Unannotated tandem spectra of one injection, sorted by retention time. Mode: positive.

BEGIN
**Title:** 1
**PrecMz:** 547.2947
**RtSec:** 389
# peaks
[102.061,384]
[124.072,388]
[133.076,999]
[134.079,60]
[137.055,145]
[138.024,154]
[144.067,245]
[146.084,307]
[147.029,66]
[152.048,186]
[155.087,81]
[160.034,72]
[166.078,191]
[168.096,89]
[174.061,176]
[177.100,554]
[178.103,76]
[182.046,96]
[188.088,87]
[196.070,127]
[210.103,69]
[221.124,142]
[232.113,66]
[233.052,100]
[349.161,61]
[437.204,132]
[481.228,70]
[525.253,92]
END

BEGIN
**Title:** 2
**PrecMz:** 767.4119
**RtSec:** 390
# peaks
[102.061,295]
[110.063,227]
[120.072,350]
[129.093,999]
[132.094,196]
[133.076,791]
[136.066,441]
[144.067,224]
[155.092,209]
[157.084,221]
[159.082,274]
[166.079,435]
[177.099,465]
[182.046,191]
[187.056,325]
[188.091,313]
[201.106,251]
[204.056,191]
[210.101,194]
[218.078,272]
[221.125,424]
[226.136,211]
[243.131,214]
[250.115,200]
[254.127,301]
[275.191,202]
[435.188,224]
[613.308,311]
END

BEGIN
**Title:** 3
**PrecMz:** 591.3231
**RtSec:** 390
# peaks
[102.062,638]
[113.055,88]
[117.081,128]
[124.072,322]
[132.094,88]
[133.079,999]
[134.082,102]
[135.080,112]
[144.068,263]
[146.084,433]
[147.030,83]
[151.047,108]
[152.054,94]
[155.090,139]
[157.076,106]
[166.081,117]
[177.101,476]
[187.089,88]
[188.093,88]
[189.030,133]
[196.075,117]
[204.058,153]
[221.124,173]
[226.077,103]
[232.115,99]
[233.057,124]
[249.109,88]
[503.267,85]
END

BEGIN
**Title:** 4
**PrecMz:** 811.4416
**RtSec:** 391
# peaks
[110.065,418]
[120.073,403]
[124.074,198]
[129.095,999]
[130.054,352]
[133.077,555]
[136.068,535]
[159.083,320]
[171.068,228]
[177.101,215]
[184.147,206]
[185.118,300]
[185.153,201]
[207.041,226]
[209.079,279]
[216.088,337]
[226.106,258]
[230.135,289]
[239.128,192]
[242.139,269]
[245.117,213]
[259.081,287]
[264.156,195]
[278.121,254]
[328.161,319]
[355.180,213]
[554.256,205]
[608.263,239]
END

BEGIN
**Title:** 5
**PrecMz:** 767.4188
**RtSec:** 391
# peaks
[102.064,363]
[110.065,821]
[117.083,257]
[120.073,563]
[124.074,432]
[129.093,999]
[130.058,383]
[133.079,614]
[136.068,659]
[143.063,301]
[144.068,698]
[146.087,288]
[159.081,370]
[166.081,598]
[177.102,704]
[185.085,245]
[188.092,404]
[210.102,356]
[215.123,265]
[216.082,253]
[226.105,308]
[226.139,276]
[232.115,413]
[240.099,315]
[254.126,376]
[277.079,251]
[375.171,240]
[582.284,241]
END

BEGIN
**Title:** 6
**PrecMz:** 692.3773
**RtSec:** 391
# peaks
[102.060,374]
[110.065,271]
[117.086,140]
[120.074,176]
[124.073,391]
[129.094,408]
[130.057,163]
[131.055,147]
[133.078,999]
[136.067,284]
[144.069,302]
[146.086,300]
[155.089,182]
[159.084,230]
[166.080,212]
[168.097,147]
[177.102,589]
[185.153,155]
[188.092,229]
[199.097,246]
[209.077,157]
[215.127,305]
[218.090,178]
[221.125,168]
[233.058,202]
[251.065,144]
[280.147,145]
[601.988,192]
END

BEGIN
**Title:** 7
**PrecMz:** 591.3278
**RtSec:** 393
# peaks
[102.062,541]
[124.073,640]
[133.080,992]
[136.086,137]
[146.086,524]
[147.031,175]
[149.029,144]
[152.050,167]
[155.088,204]
[168.101,132]
[175.077,149]
[177.102,999]
[182.046,202]
[188.093,184]
[190.109,137]
[210.107,195]
[210.112,150]
[221.126,428]
[233.056,164]
[239.092,144]
[243.107,137]
[254.130,167]
[287.133,149]
[295.179,177]
[306.132,195]
[375.173,180]
[482.248,217]
[525.262,170]
END

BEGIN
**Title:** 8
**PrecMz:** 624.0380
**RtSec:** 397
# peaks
[393.972,32]
[415.974,21]
[455.990,26]
[475.997,26]
[477.992,45]
[540.010,112]
[558.020,36]
[622.035,999]
[624.037,22]
END

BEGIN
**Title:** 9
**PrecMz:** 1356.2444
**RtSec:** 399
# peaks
[103.055,250]
[110.071,395]
[120.082,850]
[129.103,854]
[132.102,330]
[136.076,655]
[137.080,261]
[143.117,344]
[152.057,243]
[185.091,254]
[189.124,475]
[191.118,339]
[200.104,282]
[201.126,491]
[219.114,300]
[226.120,253]
[226.156,227]
[240.101,266]
[249.157,258]
[284.126,999]
[369.214,387]
[649.593,304]
[650.102,422]
[684.609,277]
[684.865,638]
[730.900,335]
[875.476,223]
[913.156,215]
END

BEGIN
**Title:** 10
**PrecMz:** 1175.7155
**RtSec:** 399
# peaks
[110.073,249]
[120.082,999]
[129.103,537]
[132.101,158]
[136.077,354]
[143.116,198]
[157.098,166]
[171.113,200]
[187.072,156]
[187.147,154]
[191.118,189]
[200.105,188]
[201.125,357]
[216.099,163]
[242.151,180]
[259.109,230]
[284.125,399]
[397.215,185]
[684.868,218]
[712.336,170]
[716.450,270]
[730.888,162]
[824.015,327]
[889.535,166]
[940.059,205]
[996.585,170]
[1048.108,155]
[1103.659,158]
END

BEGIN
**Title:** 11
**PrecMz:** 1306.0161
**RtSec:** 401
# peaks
[110.071,295]
[119.049,160]
[120.080,999]
[129.101,659]
[132.100,196]
[136.076,393]
[143.116,177]
[185.126,216]
[189.122,291]
[191.116,161]
[200.101,232]
[203.102,168]
[226.117,162]
[226.154,204]
[244.093,172]
[247.109,161]
[284.123,493]
[285.130,163]
[298.172,169]
[302.204,165]
[370.212,168]
[656.342,214]
[656.586,295]
[684.865,201]
[685.108,162]
[713.388,171]
[875.120,202]
[913.155,185]
END

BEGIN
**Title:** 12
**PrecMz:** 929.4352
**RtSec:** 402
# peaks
[110.072,442]
[120.080,438]
[129.101,999]
[130.064,435]
[136.075,684]
[141.104,150]
[159.090,683]
[183.149,438]
[185.092,263]
[187.107,206]
[200.140,158]
[201.121,156]
[213.088,194]
[226.155,166]
[240.136,141]
[272.126,179]
[280.128,175]
[300.121,142]
[312.151,212]
[385.202,150]
[500.238,283]
[593.304,151]
[787.354,167]
[812.433,280]
[812.764,402]
[813.105,220]
[813.428,194]
[813.766,146]
END

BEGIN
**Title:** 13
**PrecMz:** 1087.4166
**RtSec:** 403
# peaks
[104.055,249]
[110.070,538]
[120.081,999]
[129.101,919]
[136.074,433]
[159.089,305]
[173.125,274]
[183.111,378]
[199.181,283]
[201.121,260]
[205.097,265]
[213.085,280]
[215.139,518]
[216.098,388]
[231.110,324]
[259.106,223]
[277.114,253]
[284.123,326]
[317.139,276]
[397.203,244]
[529.234,228]
[564.272,248]
[716.446,390]
[772.986,303]
[823.513,308]
[940.034,312]
[953.463,248]
[1047.095,228]
END

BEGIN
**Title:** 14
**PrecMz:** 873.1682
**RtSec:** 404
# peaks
[110.071,677]
[120.079,323]
[129.101,999]
[130.064,272]
[132.077,190]
[136.074,603]
[159.089,995]
[160.093,150]
[167.080,181]
[170.055,185]
[171.111,208]
[183.146,224]
[185.089,172]
[201.120,152]
[209.093,150]
[213.085,190]
[223.103,151]
[253.091,176]
[254.113,182]
[268.128,155]
[312.151,209]
[401.217,152]
[500.231,152]
[593.301,181]
[812.414,300]
[812.754,296]
[813.089,154]
[813.767,153]
END

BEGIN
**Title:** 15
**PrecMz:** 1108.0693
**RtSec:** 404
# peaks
[110.069,740]
[120.078,793]
[129.101,999]
[130.063,392]
[136.073,605]
[157.133,225]
[159.089,792]
[183.146,480]
[185.090,220]
[186.122,229]
[201.119,385]
[213.082,285]
[216.134,306]
[229.116,225]
[231.109,436]
[254.111,278]
[284.117,297]
[285.124,222]
[397.209,236]
[400.176,225]
[500.228,218]
[515.263,225]
[649.574,216]
[655.025,220]
[665.352,220]
[756.672,234]
[798.375,248]
[812.757,243]
END

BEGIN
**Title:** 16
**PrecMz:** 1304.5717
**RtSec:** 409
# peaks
[102.053,222]
[103.054,335]
[104.055,279]
[120.080,999]
[129.103,979]
[136.075,469]
[167.079,229]
[189.121,376]
[191.116,244]
[199.069,222]
[219.114,305]
[226.085,225]
[226.120,255]
[226.155,227]
[228.170,232]
[242.149,229]
[284.125,545]
[369.211,264]
[603.558,268]
[656.342,255]
[656.591,381]
[656.838,255]
[684.615,220]
[684.859,222]
[685.117,271]
[730.914,248]
[842.095,223]
[974.193,239]
END

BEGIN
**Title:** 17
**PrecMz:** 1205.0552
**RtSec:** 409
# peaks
[110.071,432]
[115.088,226]
[120.081,999]
[129.101,871]
[132.101,375]
[136.075,515]
[141.100,347]
[159.076,278]
[168.068,247]
[183.110,216]
[183.148,226]
[186.079,239]
[189.123,502]
[212.107,265]
[217.134,220]
[219.112,267]
[226.153,271]
[240.103,215]
[245.081,240]
[249.119,314]
[284.121,440]
[397.204,283]
[649.840,483]
[656.589,241]
[656.844,519]
[684.609,237]
[684.869,285]
[874.788,276]
END

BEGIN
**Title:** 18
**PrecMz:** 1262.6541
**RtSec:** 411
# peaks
[110.071,375]
[115.086,260]
[119.047,177]
[120.080,999]
[129.103,624]
[132.104,319]
[136.074,494]
[152.056,359]
[185.091,200]
[189.122,313]
[197.127,180]
[200.101,205]
[201.125,172]
[213.155,173]
[226.120,325]
[226.155,255]
[231.098,210]
[284.125,291]
[369.212,195]
[649.592,257]
[656.592,318]
[656.844,258]
[685.113,192]
[713.136,207]
[730.655,218]
[804.406,203]
[912.819,182]
[913.156,214]
END

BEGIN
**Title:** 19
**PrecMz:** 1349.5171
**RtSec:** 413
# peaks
[110.070,208]
[120.080,641]
[129.102,999]
[136.073,561]
[143.116,238]
[189.122,202]
[190.122,222]
[200.105,212]
[216.093,468]
[219.111,325]
[226.119,278]
[226.154,258]
[284.124,601]
[285.127,212]
[343.106,208]
[386.095,198]
[397.200,259]
[403.240,200]
[413.204,219]
[632.064,275]
[656.353,269]
[656.830,223]
[657.083,199]
[677.861,349]
[684.600,402]
[684.864,608]
[685.113,255]
[731.394,240]
END

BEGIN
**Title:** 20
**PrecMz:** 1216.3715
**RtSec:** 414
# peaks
[103.056,307]
[110.069,412]
[120.080,999]
[129.101,606]
[136.074,939]
[157.094,278]
[189.121,239]
[200.102,297]
[201.121,433]
[203.109,239]
[219.115,316]
[226.119,257]
[229.117,262]
[245.077,260]
[249.122,264]
[249.156,295]
[284.123,843]
[285.125,272]
[302.204,251]
[581.280,255]
[649.586,262]
[656.594,355]
[656.844,248]
[668.356,253]
[677.623,236]
[684.608,238]
[684.844,435]
[779.952,245]
END

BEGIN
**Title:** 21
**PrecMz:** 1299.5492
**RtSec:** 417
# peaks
[120.081,563]
[129.102,557]
[132.101,224]
[136.074,236]
[143.119,208]
[152.057,242]
[159.077,272]
[183.151,245]
[189.123,295]
[191.118,320]
[200.104,264]
[231.098,356]
[244.094,294]
[284.122,999]
[397.208,287]
[628.601,201]
[631.577,240]
[655.330,330]
[656.843,249]
[685.116,275]
[713.125,214]
[730.634,206]
[730.892,202]
[841.765,227]
[842.091,257]
[842.765,208]
[875.121,253]
[913.155,225]
END

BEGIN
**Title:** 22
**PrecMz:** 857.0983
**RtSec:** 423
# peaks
[110.072,286]
[120.080,604]
[129.102,999]
[130.064,264]
[136.075,467]
[155.083,170]
[157.131,158]
[159.090,924]
[169.133,181]
[171.112,185]
[171.152,157]
[187.069,158]
[197.127,240]
[203.083,202]
[213.086,183]
[213.157,179]
[216.098,279]
[221.129,156]
[226.155,163]
[228.133,156]
[240.130,188]
[280.129,175]
[284.122,167]
[286.119,192]
[297.151,170]
[385.163,177]
[427.182,340]
[460.251,169]
END

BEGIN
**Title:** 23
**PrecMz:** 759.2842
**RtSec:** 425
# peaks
[110.072,499]
[120.081,999]
[129.102,930]
[130.064,221]
[136.075,523]
[155.079,212]
[158.094,223]
[159.092,871]
[171.109,204]
[173.128,224]
[183.150,212]
[185.094,224]
[185.129,181]
[185.162,273]
[187.112,244]
[199.106,195]
[202.119,183]
[209.091,217]
[213.086,560]
[227.100,245]
[229.115,216]
[231.109,207]
[239.111,184]
[258.120,285]
[285.152,185]
[300.175,261]
[588.265,185]
[644.014,184]
END

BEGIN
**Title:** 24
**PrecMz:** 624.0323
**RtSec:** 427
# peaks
[393.970,27]
[415.971,21]
[455.986,28]
[475.993,30]
[477.987,52]
[540.005,122]
[558.015,42]
[622.029,999]
END

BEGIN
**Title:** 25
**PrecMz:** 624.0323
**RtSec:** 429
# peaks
[393.969,33]
[455.986,26]
[475.993,28]
[477.987,51]
[540.005,118]
[558.015,37]
[622.029,999]
[624.031,24]
END

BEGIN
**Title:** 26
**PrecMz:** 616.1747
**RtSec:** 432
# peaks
[102.067,47]
[123.075,55]
[133.087,55]
[144.079,60]
[147.005,48]
[189.085,56]
[217.160,50]
[227.213,50]
[242.147,55]
[254.215,49]
[267.135,46]
[297.198,47]
[299.255,48]
[321.877,46]
[335.152,94]
[339.134,45]
[339.222,52]
[349.056,49]
[380.874,48]
[389.187,47]
[443.746,51]
[555.178,80]
[557.161,441]
[558.170,103]
[569.331,49]
[598.169,62]
[614.182,138]
[616.174,999]
END

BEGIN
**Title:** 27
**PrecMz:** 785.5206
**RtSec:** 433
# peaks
[102.056,327]
[110.071,225]
[120.082,999]
[129.102,908]
[130.104,354]
[136.074,359]
[141.062,297]
[155.084,320]
[156.103,238]
[159.091,272]
[171.145,216]
[173.092,211]
[173.127,234]
[185.129,243]
[186.122,325]
[187.124,279]
[200.138,213]
[201.122,211]
[209.102,322]
[212.100,413]
[215.138,531]
[240.129,363]
[272.155,227]
[330.147,220]
[339.158,223]
[544.286,229]
[572.296,229]
[653.359,213]
END

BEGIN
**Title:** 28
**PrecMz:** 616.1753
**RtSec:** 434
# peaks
[115.085,13]
[133.085,17]
[484.132,10]
[498.151,39]
[499.152,20]
[499.241,14]
[540.008,14]
[543.146,16]
[544.150,14]
[555.170,24]
[556.164,30]
[557.162,512]
[557.228,16]
[558.004,10]
[558.164,149]
[559.168,28]
[614.181,78]
[614.275,11]
[616.175,999]
END

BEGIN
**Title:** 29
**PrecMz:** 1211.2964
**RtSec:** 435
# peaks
[110.069,228]
[120.081,662]
[129.100,999]
[136.058,212]
[136.076,377]
[139.048,186]
[173.126,270]
[189.124,186]
[191.114,331]
[202.123,182]
[212.107,279]
[242.138,212]
[262.139,191]
[270.145,226]
[284.122,394]
[413.168,205]
[488.216,199]
[565.024,197]
[610.336,245]
[616.178,364]
[650.102,260]
[656.329,212]
[674.381,184]
[707.401,193]
[903.442,212]
[997.556,193]
[1126.044,197]
[1211.283,237]
END

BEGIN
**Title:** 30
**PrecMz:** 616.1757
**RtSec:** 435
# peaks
[498.149,35]
[499.150,14]
[543.143,12]
[555.166,29]
[556.172,15]
[557.162,500]
[558.165,164]
[559.168,30]
[614.180,78]
[616.176,999]
END

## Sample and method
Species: Homo sapiens
Instrument: maXis
Study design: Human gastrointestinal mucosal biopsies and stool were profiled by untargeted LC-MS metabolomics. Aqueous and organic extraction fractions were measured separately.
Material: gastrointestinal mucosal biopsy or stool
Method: aqueous extract, maXis
Project: Human dataset
Tags: Human, Gastrointestinal tract
Accession: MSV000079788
